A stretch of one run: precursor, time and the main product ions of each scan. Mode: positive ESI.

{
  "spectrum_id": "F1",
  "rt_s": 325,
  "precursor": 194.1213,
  "peaks": [[82.959, 0.07], [98.063, 0.09], [101.952, 0.06], [107.050, 0.19], [118.942, 0.07], [135.045, 1.00], [136.049, 0.07], [137.964, 0.07], [148.063, 0.07], [194.120, 0.13]]
}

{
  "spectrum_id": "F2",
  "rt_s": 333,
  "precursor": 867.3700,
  "peaks": [[437.194, 0.05], [453.169, 1.00], [454.170, 0.15], [455.171, 0.19]]
}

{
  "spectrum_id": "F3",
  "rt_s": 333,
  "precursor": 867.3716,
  "peaks": [[80.947, 0.10], [226.810, 0.09], [424.981, 0.08], [437.196, 0.18], [453.165, 1.00], [454.174, 0.19], [454.544, 0.08], [455.181, 0.09], [652.757, 0.08], [734.208, 0.12]]
}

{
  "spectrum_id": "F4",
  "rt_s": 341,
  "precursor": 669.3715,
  "peaks": [[115.008, 0.06], [216.927, 0.07], [223.981, 0.06], [270.881, 0.06], [355.783, 0.06], [359.021, 0.06], [408.896, 0.06], [414.335, 0.06], [608.971, 0.06], [669.370, 1.00]]
}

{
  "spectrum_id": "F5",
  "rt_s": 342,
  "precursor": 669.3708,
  "peaks": [[110.075, 0.08], [138.058, 0.06], [154.971, 0.08], [302.862, 0.07], [311.258, 0.07], [402.349, 0.07], [559.007, 0.07], [560.567, 0.07], [579.305, 0.07], [669.372, 1.00]]
}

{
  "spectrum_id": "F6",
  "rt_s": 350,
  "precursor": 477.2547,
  "peaks": [[109.107, 0.15], [271.110, 0.15], [404.046, 0.13], [413.239, 0.18], [431.246, 0.58], [432.250, 0.20], [437.906, 0.12], [449.256, 1.00], [450.255, 0.13], [467.263, 0.26]]
}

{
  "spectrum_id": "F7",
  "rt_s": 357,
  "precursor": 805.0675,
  "peaks": [[357.280, 0.07], [415.283, 1.00], [416.286, 0.21], [433.293, 0.16], [608.420, 0.05], [608.924, 0.04]]
}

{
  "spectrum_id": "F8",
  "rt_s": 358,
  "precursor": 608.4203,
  "peaks": [[275.203, 0.07], [357.280, 1.00], [358.283, 0.27], [403.271, 0.05], [412.277, 0.06], [431.249, 0.10], [432.253, 0.05], [449.258, 0.24], [450.263, 0.08], [467.267, 0.12]]
}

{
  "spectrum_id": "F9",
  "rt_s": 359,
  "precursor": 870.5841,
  "peaks": [[80.950, 0.16], [337.275, 0.77], [338.275, 0.23], [357.275, 0.16], [474.236, 0.21], [475.238, 0.53], [476.241, 0.15], [478.290, 1.00], [479.298, 0.27], [839.513, 0.18]]
}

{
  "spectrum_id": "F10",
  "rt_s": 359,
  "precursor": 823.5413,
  "peaks": [[429.215, 0.15], [431.251, 0.27], [437.196, 0.35], [449.258, 0.47], [450.266, 0.17], [467.271, 0.22], [468.271, 0.15], [627.399, 0.18], [821.530, 0.16], [823.534, 1.00]]
}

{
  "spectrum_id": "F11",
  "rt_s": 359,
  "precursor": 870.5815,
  "peaks": [[337.274, 0.79], [338.274, 0.26], [460.288, 0.47], [464.179, 0.27], [474.241, 0.44], [475.231, 0.39], [475.792, 0.17], [476.244, 0.22], [478.297, 1.00], [479.297, 0.47]]
}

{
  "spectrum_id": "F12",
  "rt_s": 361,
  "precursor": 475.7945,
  "peaks": [[184.071, 0.44], [240.103, 0.45], [280.151, 0.48], [337.268, 0.40], [415.276, 0.35], [431.251, 0.28], [437.265, 0.50], [438.272, 0.40], [449.262, 1.00], [467.267, 0.37]]
}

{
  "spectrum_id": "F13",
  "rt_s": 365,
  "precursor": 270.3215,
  "peaks": [[102.131, 0.24], [136.062, 0.35], [136.933, 0.28], [149.073, 0.27], [167.918, 0.33], [186.222, 1.00], [195.128, 0.35], [226.037, 0.29], [245.101, 0.24], [268.121, 0.23]]
}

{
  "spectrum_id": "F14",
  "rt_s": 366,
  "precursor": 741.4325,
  "peaks": [[115.962, 0.09], [136.923, 0.08], [278.898, 0.09], [386.868, 0.08], [410.873, 0.09], [446.173, 0.09], [529.675, 0.08], [629.228, 0.09], [650.100, 0.08], [741.440, 1.00]]
}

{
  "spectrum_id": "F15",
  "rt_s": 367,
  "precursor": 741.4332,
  "peaks": [[184.077, 0.06], [218.999, 0.05], [462.776, 0.04], [463.000, 0.06], [553.530, 0.05], [558.500, 0.05], [669.376, 0.07], [679.772, 0.04], [737.501, 0.12], [741.430, 1.00]]
}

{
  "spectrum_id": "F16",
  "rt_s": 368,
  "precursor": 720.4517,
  "peaks": [[115.959, 0.17], [125.002, 0.12], [184.074, 1.00], [185.081, 0.14], [313.991, 0.14], [341.146, 0.11], [413.204, 0.33], [414.206, 0.14], [542.487, 0.21], [542.514, 0.17]]
}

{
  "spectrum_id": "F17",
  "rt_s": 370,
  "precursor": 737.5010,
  "peaks": [[184.074, 1.00], [185.078, 0.29], [200.895, 0.14], [213.124, 0.13], [214.016, 0.14], [255.964, 0.15], [316.258, 0.12], [475.992, 0.13], [720.508, 0.13], [737.508, 0.49]]
}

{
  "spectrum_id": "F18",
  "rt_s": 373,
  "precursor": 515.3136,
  "peaks": [[86.097, 0.05], [104.108, 0.51], [146.982, 0.15], [313.274, 0.13], [459.250, 1.00], [460.252, 0.15]]
}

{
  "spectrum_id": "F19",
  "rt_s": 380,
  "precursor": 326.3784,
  "peaks": [[83.083, 0.07], [129.994, 0.07], [186.219, 0.18], [187.225, 0.10], [217.887, 0.10], [224.076, 0.09], [233.037, 0.06], [254.900, 0.06], [324.156, 0.07], [326.376, 1.00]]
}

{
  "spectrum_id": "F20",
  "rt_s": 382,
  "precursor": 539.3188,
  "peaks": [[131.051, 0.08], [212.048, 0.07], [264.269, 0.25], [283.258, 0.07], [285.018, 0.07], [391.452, 0.07], [445.260, 0.07], [475.268, 0.08], [537.338, 0.12], [539.320, 1.00]]
}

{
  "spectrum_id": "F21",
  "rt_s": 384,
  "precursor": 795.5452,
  "peaks": [[86.099, 0.10], [146.978, 0.09], [184.073, 0.15], [186.079, 0.09], [204.090, 0.17], [379.255, 0.13], [521.263, 0.13], [538.532, 0.14], [726.572, 0.14], [795.540, 1.00]]
}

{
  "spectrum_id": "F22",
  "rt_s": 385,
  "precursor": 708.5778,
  "peaks": [[125.001, 0.04], [184.074, 0.66], [185.078, 0.18], [186.078, 0.07], [340.320, 0.13], [548.540, 0.07], [566.552, 1.00], [567.555, 0.34], [568.563, 0.12]]
}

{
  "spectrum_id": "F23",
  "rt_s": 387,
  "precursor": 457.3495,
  "peaks": [[95.088, 0.11], [111.046, 0.11], [184.071, 0.14], [222.167, 0.16], [281.100, 0.14], [295.071, 0.10], [296.157, 0.09], [334.873, 0.09], [438.337, 0.10], [457.348, 1.00]]
}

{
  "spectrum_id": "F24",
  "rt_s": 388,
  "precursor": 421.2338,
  "peaks": [[120.967, 0.12], [150.019, 0.10], [164.960, 0.10], [184.073, 0.15], [221.054, 0.18], [309.288, 0.10], [321.144, 0.22], [360.215, 0.12], [419.178, 0.86], [421.234, 1.00]]
}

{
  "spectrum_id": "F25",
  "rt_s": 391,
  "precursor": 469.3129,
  "peaks": [[110.104, 0.06], [177.995, 0.06], [194.921, 0.07], [226.095, 0.06], [228.008, 0.09], [265.127, 0.06], [397.264, 0.09], [398.237, 0.06], [466.316, 0.06], [469.314, 1.00]]
}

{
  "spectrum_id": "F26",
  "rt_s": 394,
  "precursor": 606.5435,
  "peaks": [[184.075, 0.03], [238.250, 0.02], [250.987, 0.02], [264.273, 0.02], [265.126, 0.01], [362.770, 0.02], [400.328, 0.02], [426.686, 0.02], [604.540, 0.02], [606.543, 1.00]]
}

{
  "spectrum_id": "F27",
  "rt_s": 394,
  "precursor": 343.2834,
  "peaks": [[81.072, 0.09], [86.098, 0.20], [107.086, 0.08], [109.100, 0.09], [125.000, 0.16], [184.075, 1.00], [209.080, 0.09], [264.268, 0.35], [265.273, 0.32], [341.268, 0.28]]
}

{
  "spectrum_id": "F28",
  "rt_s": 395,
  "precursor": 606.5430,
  "peaks": [[158.987, 0.01], [177.048, 0.01], [266.258, 0.02], [270.138, 0.01], [341.309, 0.01], [362.303, 0.03], [432.151, 0.01], [603.463, 0.01], [604.464, 0.02], [606.543, 1.00]]
}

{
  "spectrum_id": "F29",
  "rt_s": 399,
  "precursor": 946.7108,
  "peaks": [[236.238, 0.10], [252.266, 0.08], [264.269, 1.00], [265.272, 0.20], [282.281, 0.15], [586.587, 0.21], [587.597, 0.10], [604.601, 0.68], [605.606, 0.33], [928.716, 0.11]]
}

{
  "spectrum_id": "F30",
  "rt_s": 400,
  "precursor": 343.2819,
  "peaks": [[86.098, 0.06], [125.001, 0.13], [158.996, 0.05], [184.074, 1.00], [220.973, 0.05], [264.267, 0.68], [265.271, 0.32], [305.242, 0.06], [308.293, 0.05], [323.306, 0.05]]
}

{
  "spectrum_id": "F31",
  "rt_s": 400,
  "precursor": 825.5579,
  "peaks": [[104.104, 0.05], [184.074, 1.00], [206.055, 0.05], [264.273, 0.04], [305.981, 0.33], [306.984, 0.12], [487.160, 0.04], [766.587, 0.07], [823.682, 0.05], [825.555, 0.39]]
}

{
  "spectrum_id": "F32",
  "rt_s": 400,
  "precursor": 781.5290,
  "peaks": [[184.074, 0.13], [264.275, 0.05], [289.146, 0.06], [538.520, 0.05], [542.510, 0.08], [613.516, 0.05], [666.488, 0.13], [667.494, 0.07], [726.569, 0.07], [781.527, 1.00]]
}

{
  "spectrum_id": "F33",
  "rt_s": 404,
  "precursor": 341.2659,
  "peaks": [[80.060, 0.11], [84.088, 0.12], [95.084, 0.17], [125.004, 0.19], [184.075, 0.53], [185.076, 0.13], [264.268, 0.44], [265.274, 0.12], [299.281, 0.11], [341.264, 1.00]]
}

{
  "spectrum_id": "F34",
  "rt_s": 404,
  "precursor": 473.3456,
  "peaks": [[165.010, 0.06], [173.016, 0.06], [237.944, 0.06], [289.087, 0.08], [347.254, 0.07], [387.322, 0.06], [411.318, 0.06], [470.478, 0.06], [471.392, 0.06], [473.347, 1.00]]
}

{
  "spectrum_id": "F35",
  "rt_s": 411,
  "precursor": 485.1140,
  "peaks": [[84.048, 0.34], [123.116, 0.30], [193.079, 0.28], [207.104, 0.39], [251.130, 0.34], [265.257, 0.31], [363.205, 0.29], [377.244, 0.32], [483.276, 0.36], [485.117, 1.00]]
}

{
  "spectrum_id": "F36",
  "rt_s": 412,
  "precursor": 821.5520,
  "peaks": [[86.100, 0.11], [184.075, 1.00], [264.269, 0.36], [282.279, 0.11], [305.981, 0.35], [484.273, 0.10], [560.500, 0.12], [638.616, 0.32], [656.611, 0.19], [821.562, 0.56]]
}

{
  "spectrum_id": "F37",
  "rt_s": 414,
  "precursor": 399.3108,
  "peaks": [[131.004, 0.06], [146.029, 0.06], [184.071, 0.09], [190.033, 0.06], [224.142, 0.06], [240.057, 0.07], [293.997, 0.06], [298.273, 0.10], [327.234, 0.06], [399.307, 1.00]]
}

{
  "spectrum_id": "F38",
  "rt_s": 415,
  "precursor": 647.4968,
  "peaks": [[285.245, 0.38], [335.197, 0.41], [382.334, 0.24], [475.334, 0.16], [509.460, 0.28], [577.444, 0.48], [588.530, 0.39], [589.537, 0.23], [590.532, 0.22], [647.494, 1.00]]
}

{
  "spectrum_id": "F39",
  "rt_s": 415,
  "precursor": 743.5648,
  "peaks": [[184.074, 0.04], [491.343, 0.02], [558.485, 0.07], [559.491, 0.03], [577.443, 0.02], [578.441, 0.01], [682.475, 0.05], [683.481, 0.04], [741.550, 0.02], [743.562, 1.00]]
}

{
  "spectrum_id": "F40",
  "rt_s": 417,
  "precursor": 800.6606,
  "peaks": [[184.073, 0.53], [252.270, 0.22], [264.269, 1.00], [265.274, 0.20], [282.280, 0.11], [602.588, 0.16], [603.588, 0.10], [604.598, 0.08], [620.598, 0.11], [621.600, 0.09]]
}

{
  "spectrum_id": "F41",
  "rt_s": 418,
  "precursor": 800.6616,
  "peaks": [[184.074, 0.35], [252.268, 0.21], [264.269, 1.00], [265.272, 0.21], [282.280, 0.12], [356.352, 0.08], [590.583, 0.09], [602.589, 0.33], [603.589, 0.12], [620.596, 0.18]]
}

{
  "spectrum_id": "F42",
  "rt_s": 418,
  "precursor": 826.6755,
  "peaks": [[184.074, 1.00], [252.271, 0.20], [264.270, 0.80], [265.273, 0.18], [628.601, 0.39], [629.606, 0.20], [646.614, 0.16], [822.643, 0.53], [823.646, 0.59], [824.651, 0.28]]
}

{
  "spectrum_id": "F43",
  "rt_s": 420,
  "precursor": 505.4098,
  "peaks": [[97.103, 0.09], [127.041, 0.09], [240.191, 0.09], [240.234, 1.00], [241.065, 0.09], [244.076, 0.11], [264.267, 0.23], [266.169, 0.30], [339.287, 0.09], [505.403, 0.22]]
}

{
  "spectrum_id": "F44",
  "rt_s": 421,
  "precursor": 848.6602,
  "peaks": [[184.077, 0.03], [184.895, 0.01], [226.955, 0.02], [416.221, 0.01], [670.607, 0.01], [745.479, 0.01], [794.609, 0.02], [795.616, 0.02], [845.612, 0.01], [848.659, 1.00]]
}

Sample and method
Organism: Bacteroides dorei
Instrument: maXis
Preparation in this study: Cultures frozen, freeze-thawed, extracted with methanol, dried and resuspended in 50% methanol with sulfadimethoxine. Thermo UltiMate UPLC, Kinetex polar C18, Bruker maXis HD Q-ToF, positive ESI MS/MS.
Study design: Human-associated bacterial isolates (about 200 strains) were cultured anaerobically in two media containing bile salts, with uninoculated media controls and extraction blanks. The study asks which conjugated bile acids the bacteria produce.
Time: 72 h anaerobic incubation
Strain: Bacteroides dorei CL02T00C15
Method: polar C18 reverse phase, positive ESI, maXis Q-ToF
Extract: methanol
Material: bacterial culture
Medium: fecal culture medium with bile salts
Title: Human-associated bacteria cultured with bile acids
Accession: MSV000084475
